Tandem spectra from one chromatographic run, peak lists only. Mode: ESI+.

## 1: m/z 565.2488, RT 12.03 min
TALL (above 25% of base peak): 509.1834
MEDIUM (5-25%): 271.1685 335.1663 453.0829
SHORT (below 5%): 215.1090 241.1963 279.0737 509.8961

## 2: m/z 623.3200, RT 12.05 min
TALL (above 25% of base peak): 623.3184
MEDIUM (5-25%): 433.1555 434.1588 435.1610
SHORT (below 5%): 147.1174 148.1210 190.1683 223.0537 244.9980 245.9996 280.1195 295.1116 296.1129 322.0336 377.0938 378.0956 379.0989 511.1916 566.2570 567.2557

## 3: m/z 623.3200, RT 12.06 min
TALL (above 25% of base peak): 567.2630 623.3206
MEDIUM (5-25%): 272.2267 434.1715 510.2006 511.1823 566.2876
SHORT (below 5%): 216.1714 241.2401 242.2045 243.1990 271.2023 273.1930 279.0965 280.0883 335.1669 336.1774 337.2004 433.1866 435.1685 454.1631 455.2246 509.1815 565.2796

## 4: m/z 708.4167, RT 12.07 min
TALL (above 25% of base peak): 612.5067 621.2709 622.2656 690.5712
MEDIUM (5-25%): 201.1852 268.8091 333.3197 350.2172 400.3578 408.4026 422.3406 467.2377 509.1790 517.0159 548.1948 605.1070 610.7166 623.3076 634.3557 648.2366 649.8032 651.0167 653.4304 661.7599 663.6301 676.4600 678.2410 691.5468

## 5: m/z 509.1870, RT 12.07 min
TALL (above 25% of base peak): 453.1200
MEDIUM (5-25%): 223.0284 279.1065 460.1125
SHORT (below 5%): 397.0455 453.7502

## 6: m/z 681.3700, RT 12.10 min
TALL (above 25% of base peak): 621.3517 622.3451
MEDIUM (5-25%): 639.3184 663.1752 673.0616
SHORT (below 5%): 255.1526 339.1818 505.5045 507.2143 577.2369 593.3365 595.7075 618.1940 629.1417 637.2986 664.3648

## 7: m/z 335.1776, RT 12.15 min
TALL (above 25% of base peak): 243.1365 271.1414 279.0681
MEDIUM (5-25%): 205.0183 213.1575 215.1428 223.0225 277.2002 281.1108 305.1653 317.2325
SHORT (below 5%): 159.1315 193.0211 231.2293 247.0549 249.1555 253.1447 275.0768 279.6974 299.1781 318.1588

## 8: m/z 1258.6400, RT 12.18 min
TALL (above 25% of base peak): 528.1426 537.0235 619.1333 796.2161 922.4899 924.5548 989.8005 1048.3735 1096.7017 1100.3711 1109.1208 1128.3870 1173.2128 1176.5516 1179.7653 1181.7294 1186.2604 1198.1147 1200.1387 1200.9924 1222.7264 1240.8129 1241.9996
MEDIUM (5-25%): 624.4910 953.7320 1121.4136 1214.3602 1230.3765

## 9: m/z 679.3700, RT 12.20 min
TALL (above 25% of base peak): 661.4536 662.5587
MEDIUM (5-25%): 252.1388 280.2047 287.2007 357.2655 367.4068 393.3781 439.4479 452.4012 512.7488 522.2675 534.1509 549.4461 561.3696 594.5777 597.3425 601.1401 605.3203 616.4312 619.3273 621.9126 624.1022 635.1292 637.1716 639.9431 643.2559 653.5804

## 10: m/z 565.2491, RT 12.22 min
TALL (above 25% of base peak): 509.2046
MEDIUM (5-25%): 271.1819 335.1570 453.1208
SHORT (below 5%): 215.1123 241.1698 279.1318

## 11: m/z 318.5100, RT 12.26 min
TALL (above 25% of base peak): 95.1271 157.0523 260.1149 274.1056 300.2130 301.2093
MEDIUM (5-25%): 94.1098 109.0848 113.1519 125.1302 142.1780 156.1197 165.1928 189.1134 191.1554 203.1209 224.2762 238.2781 258.0691 259.0748 275.1858 282.3083

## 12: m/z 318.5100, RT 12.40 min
TALL (above 25% of base peak): 99.1268 157.0715 300.1444 301.2276
MEDIUM (5-25%): 94.0831 115.0125 122.0552 125.1406 126.1649 140.0984 145.0696 154.8619 186.1342 190.1972 199.1032 204.0611 219.2193 233.1056 236.7405 243.1467 257.1845 257.8716 260.0195 263.0609 267.1046 274.1093 283.1292 286.2950

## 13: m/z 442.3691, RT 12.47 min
TALL (above 25% of base peak): 313.1681 357.1246 369.1658 382.1885 424.3531 425.2296
MEDIUM (5-25%): 122.0911 141.1017 197.0086 219.2664 283.1433 295.1588 316.1042 330.2613 354.1052 355.0704 358.1224 381.3375 383.0650 384.3247 385.1542 399.4611 401.4193 406.3900 407.2693 426.0492 427.7564 434.4033

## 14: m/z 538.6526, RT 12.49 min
TALL (above 25% of base peak): 101.8743 103.1382 112.0508 128.9545 133.0878 158.9805 184.0744 190.7800 283.2613 291.8318 301.0558 328.1692 419.8562 517.6877 537.1405

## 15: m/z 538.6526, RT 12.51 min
TALL (above 25% of base peak): 479.1902 480.1785 520.3287 521.2483
MEDIUM (5-25%): 295.2074 328.1931 337.1559 351.3472 365.1806 388.8253 407.1358 425.2365 437.3924 451.2804 453.1698 454.1763 465.1985 475.0195 478.3188 481.1617 482.2271 489.5410 494.2922 495.1194 502.3688 505.1789 506.4198 522.2275

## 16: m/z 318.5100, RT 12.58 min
TALL (above 25% of base peak): 95.1294 111.1076 157.1304 300.2340 301.1064
MEDIUM (5-25%): 97.0728 99.1020 115.0858 122.1512 159.1659 169.1183 203.0721 209.0589 224.9767 235.2911 239.2986 243.0649 254.2836 258.1486 259.0760 274.1525 283.2032 309.7141

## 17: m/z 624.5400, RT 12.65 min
TALL (above 25% of base peak): 327.1776 467.3242
MEDIUM (5-25%): 133.0328 177.0717 221.1242 273.2473 606.5574 607.5825 615.7278
SHORT (below 5%): 141.1772 265.2318 283.2592 309.2267 539.0205 564.2764 565.2020 566.2544

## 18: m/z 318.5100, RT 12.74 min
TALL (above 25% of base peak): 95.0993 156.9760 301.1291
MEDIUM (5-25%): 115.0703 155.1030 169.0282 205.2106 206.2150 207.1787 233.1553 243.1543 258.0525 259.0902 260.1820 261.1185 273.2479 282.2711 283.2315 300.0884
SHORT (below 5%): 96.0902 145.1611 203.0127 208.9420 235.0984 240.2289 257.3071 267.0007 275.1867

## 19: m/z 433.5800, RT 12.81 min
TALL (above 25% of base peak): 133.0485 373.4311
MEDIUM (5-25%): 127.0800 141.1513 275.1041 289.1287 320.9027 358.4050 359.3211 374.0909 375.1500 415.3327 416.1577
SHORT (below 5%): 85.0215 293.1364 322.9852 345.1349 347.9598 349.0278 360.2006 372.2159 377.0642 387.3306 389.1063 395.2844 397.2150 417.1151

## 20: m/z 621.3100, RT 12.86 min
TALL (above 25% of base peak): 565.2487 621.3051
MEDIUM (5-25%): 509.1481
SHORT (below 5%): 377.0538 591.3022

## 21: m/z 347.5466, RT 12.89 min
TALL (above 25% of base peak): 291.0616 329.1719
MEDIUM (5-25%): 286.9819 292.1310 330.2102
SHORT (below 5%): 123.1325 137.1229 176.9703 193.2131 201.1408 203.1849 229.1644 235.0693 259.2268 263.0106 271.1874 273.0250 289.2161 305.1766 311.2426 331.0703

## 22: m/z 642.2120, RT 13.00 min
TALL (above 25% of base peak): 237.0809 355.0704
MEDIUM (5-25%): 106.9066 133.0862 143.0982 177.1126 218.8015 219.2574 255.2323 280.1467 281.0518 341.0193 343.3560 366.8039 400.0745 443.9362 463.2147 476.2967 596.6940 609.3907

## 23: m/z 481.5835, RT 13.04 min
TALL (above 25% of base peak): 121.0976 181.1290
MEDIUM (5-25%): 448.7480
SHORT (below 5%): 120.1225 182.0663 450.1900 463.3898

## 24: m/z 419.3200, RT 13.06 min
TALL (above 25% of base peak): 85.0914 127.0620 275.0916 293.1152
MEDIUM (5-25%): 71.0738 141.0780 149.0255 261.0435 279.1882 289.1906 307.1319 359.3377 363.3206 401.2390 402.2127
SHORT (below 5%): 166.9373 172.1591 173.1247 272.7591 361.2142

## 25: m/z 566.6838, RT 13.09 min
TALL (above 25% of base peak): 508.5364
MEDIUM (5-25%): 481.1216 507.3293 548.3470 549.3665
SHORT (below 5%): 309.2397 348.2521 478.2358 482.2657 505.1272 506.2649 509.3691 522.3457 523.3543 530.8186 557.7195

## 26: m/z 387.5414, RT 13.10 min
TALL (above 25% of base peak): 302.3639 331.1880 369.1762
MEDIUM (5-25%): 172.1718 205.1926 217.0727 239.1779 251.2177 255.1798 259.0234 271.1804 299.0976 302.9940 327.2481 329.1196 351.2236 370.3201
SHORT (below 5%): 170.1761 194.9730 260.2170 277.2965 295.1461 325.7774 331.8402 341.0383 344.3585 352.3531 355.3759

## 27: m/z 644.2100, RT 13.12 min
TALL (above 25% of base peak): 595.0427 627.4948
MEDIUM (5-25%): 223.0598 354.9070 357.1913 371.0765 372.1275 373.2200 447.1932 459.4219 559.1999 584.4221 593.4245 609.2607 626.3907
SHORT (below 5%): 224.0886 283.1313 356.1696 412.2264 424.8053 445.2886 483.5282 579.1942 585.3417 586.4619 595.6513 600.2446 608.0151

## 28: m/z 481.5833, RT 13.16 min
TALL (above 25% of base peak): 121.0874 181.1087
MEDIUM (5-25%): 120.0812
SHORT (below 5%): 122.0908 163.0760 182.1122

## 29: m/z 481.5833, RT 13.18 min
TALL (above 25% of base peak): 181.0907 421.4658
MEDIUM (5-25%): 121.0810 448.7186 463.3230 464.2563
SHORT (below 5%): 120.1277 182.1058 422.2813 423.1600 465.4892

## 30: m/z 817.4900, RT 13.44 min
TALL (above 25% of base peak): 282.9454 535.4592 557.4153
MEDIUM (5-25%): 575.4486
SHORT (below 5%): 547.2839 799.3637 800.6852

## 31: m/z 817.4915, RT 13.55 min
TALL (above 25% of base peak): 283.0063 535.4761 557.4824
MEDIUM (5-25%): 575.4756
SHORT (below 5%): 264.9769 547.1977 799.5340

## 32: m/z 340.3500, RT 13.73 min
TALL (above 25% of base peak): 304.3046 305.3158 322.3314 323.2942
SHORT (below 5%): 97.0853 109.0932 111.0936 125.1433 128.1640 136.1116 137.0948 149.0948 156.1839 164.1845 178.1733 199.2238 213.2040 227.2156 228.2254 241.2376 242.2724 255.2423 256.2449 269.2740 283.2813 284.3237 303.2697 321.3795

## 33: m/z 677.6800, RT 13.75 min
TALL (above 25% of base peak): 338.3956 339.3645 340.3325
SHORT (below 5%): 322.2812

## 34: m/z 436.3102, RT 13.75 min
TALL (above 25% of base peak): 376.2898 436.3114
MEDIUM (5-25%): 394.3004
SHORT (below 5%): 98.9755

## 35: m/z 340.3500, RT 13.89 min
TALL (above 25% of base peak): 305.3351 323.3434
MEDIUM (5-25%): 304.3601 322.3429
SHORT (below 5%): 185.1625 213.2067 214.2144 228.2700 242.2591 255.2896 256.2786 270.3364 303.3677 306.0004

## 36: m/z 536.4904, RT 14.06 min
TALL (above 25% of base peak): 239.0970 379.2552 519.3989
SHORT (below 5%): 133.0796 273.1505 518.3365

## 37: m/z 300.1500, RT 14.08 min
TALL (above 25% of base peak): 300.1473
MEDIUM (5-25%): 282.1854 283.2392
SHORT (below 5%): 123.0992 183.1896 190.9276 199.2425 215.0812 227.2003 240.1216 241.0399 242.1794 254.2827 259.1359 264.1830 265.1886

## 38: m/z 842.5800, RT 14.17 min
TALL (above 25% of base peak): 321.2037 398.3711 406.1815 463.2333 509.5223 513.3963 543.2656 551.5674 623.5044 624.3348 710.4416 744.3259 754.1353 766.0664 767.6800 768.6137 779.2592 782.6412 784.2117 804.3524 824.2939 825.0527
MEDIUM (5-25%): 619.1183 724.6701 743.2443 783.5424 807.5846 816.5864

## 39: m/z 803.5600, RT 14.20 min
TALL (above 25% of base peak): 219.1691 220.1550 786.3878
MEDIUM (5-25%): 203.1682 204.1521 221.1554 730.5210 784.9486
SHORT (below 5%): 505.3909 561.2538 729.5539

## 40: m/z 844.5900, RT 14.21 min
TALL (above 25% of base peak): 582.0462 626.1981 759.3180 784.3213 787.2554 788.4446 800.6475 826.3572
MEDIUM (5-25%): 403.4292 503.4564 534.4476 536.4845 563.9503 564.6617 610.2193 627.2593 658.3591 672.6005 686.5070 714.4493 743.2161 745.7106 760.2160 772.2469 786.4662 801.4239 810.4492 818.7155

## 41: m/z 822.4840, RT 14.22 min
TALL (above 25% of base peak): 604.3497 766.5002
MEDIUM (5-25%): 386.1863 518.4213
SHORT (below 5%): 548.3643 595.3043 778.5085 804.7453 805.6480

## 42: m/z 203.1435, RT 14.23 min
TALL (above 25% of base peak): 119.1207 121.1546 133.1790 143.0364 145.0790 161.1751 175.1624 185.1070
MEDIUM (5-25%): 83.0121 123.0963 129.1326 156.8925 159.1779 170.0577 188.1724
SHORT (below 5%): 93.0899 142.0179 161.9937 187.1459 188.9706 200.0231 201.2059

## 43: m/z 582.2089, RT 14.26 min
TALL (above 25% of base peak): 237.1024 533.1625
MEDIUM (5-25%): 371.0750 532.5308
SHORT (below 5%): 311.1021

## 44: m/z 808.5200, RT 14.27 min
TALL (above 25% of base peak): 808.5172
MEDIUM (5-25%): 152.0074 370.1754 371.1785 589.3464 590.3494
SHORT (below 5%): 153.0113 219.1753 220.1787 221.1817 241.1573 242.1607 243.1641 372.1813 588.3442

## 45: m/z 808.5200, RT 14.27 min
TALL (above 25% of base peak): 808.5117
MEDIUM (5-25%): 370.1478 371.1522 588.3570 589.3742 590.3573
SHORT (below 5%): 241.1312 242.1368 372.1658

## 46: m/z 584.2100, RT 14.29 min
TALL (above 25% of base peak): 237.0802 238.0809 239.0769
MEDIUM (5-25%): 313.0967
SHORT (below 5%): 311.0988 312.1003

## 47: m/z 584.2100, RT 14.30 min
TALL (above 25% of base peak): 535.1312
MEDIUM (5-25%): 237.0435 238.0307 239.0464 534.3098
SHORT (below 5%): 373.0873

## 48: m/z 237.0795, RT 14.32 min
TALL (above 25% of base peak): 104.1422 219.1866
MEDIUM (5-25%): 105.1382 109.1127 123.1212 125.0319 149.1573 167.1557 171.1376 172.1466 179.0678 191.1295 195.2188 201.1873 218.2369 220.2618
SHORT (below 5%): 111.1508 127.0799 133.0927 139.1573 141.1018 163.1500 166.1970 175.1691 176.1696 193.1632 205.2456 209.1687

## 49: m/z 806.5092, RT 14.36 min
TALL (above 25% of base peak): 588.3358 806.5172
MEDIUM (5-25%): 370.1310
SHORT (below 5%): 241.1184

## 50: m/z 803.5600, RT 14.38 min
TALL (above 25% of base peak): 219.1592 220.1551 786.4487
MEDIUM (5-25%): 203.2266 221.1459 729.3721 730.4827 785.2439
SHORT (below 5%): 204.1856 505.3041 561.2940 562.2986 618.1547 783.5518 784.3209

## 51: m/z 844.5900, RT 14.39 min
TALL (above 25% of base peak): 402.1954 408.3181 486.3520 509.5956 552.2000 626.3531 644.4070 695.4331 708.5649 746.0898 785.5717 786.7882 788.4427 827.2529 828.7330
MEDIUM (5-25%): 370.2247 406.4214 411.4655 507.5541 525.2340 575.3367 728.5190 756.5429 759.0597 760.1093 770.3746 782.2249 802.9921

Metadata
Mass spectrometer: LTQ Velos ETD
Study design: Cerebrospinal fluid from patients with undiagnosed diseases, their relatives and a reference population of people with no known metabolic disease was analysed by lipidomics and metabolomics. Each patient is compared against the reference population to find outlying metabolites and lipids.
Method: LC-MS/MS lipidomics, positive mode
Run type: pooled QC
Dataset: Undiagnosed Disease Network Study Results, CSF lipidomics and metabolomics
